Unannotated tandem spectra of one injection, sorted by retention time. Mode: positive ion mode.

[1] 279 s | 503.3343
mz:84.0803 int:4
mz:86.0967 int:6
mz:95.0861 int:6
mz:121.1008 int:3
mz:150.0594 int:11
mz:225.1673 int:3
mz:503.3372 int:100

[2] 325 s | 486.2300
mz:70.0657 int:6
mz:445.2047 int:100
mz:446.2076 int:7
mz:463.2152 int:20

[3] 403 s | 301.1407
mz:85.1076 int:6
mz:184.0737 int:12
mz:240.1008 int:14
mz:273.1606 int:6
mz:301.1402 int:100

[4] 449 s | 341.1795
mz:57.0704 int:8
mz:67.0547 int:9
mz:71.0862 int:11
mz:76.0399 int:17
mz:81.0703 int:18
mz:83.0856 int:10
mz:95.0855 int:14
mz:194.9987 int:10
mz:231.0342 int:16
mz:341.1795 int:100

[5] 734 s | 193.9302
mz:58.0657 int:27
mz:111.9686 int:26
mz:129.9790 int:17
mz:135.0442 int:100
mz:141.9705 int:12
mz:142.9785 int:11
mz:170.9146 int:14
mz:170.9738 int:18
mz:188.9248 int:73
mz:193.9304 int:35

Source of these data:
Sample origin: Mus musculus
Acquired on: Q Exactive
Sample: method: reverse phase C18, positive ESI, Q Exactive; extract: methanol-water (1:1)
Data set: ABX 3D Mouse Plates 1-16
Keywords: 3DMouse
MassIVE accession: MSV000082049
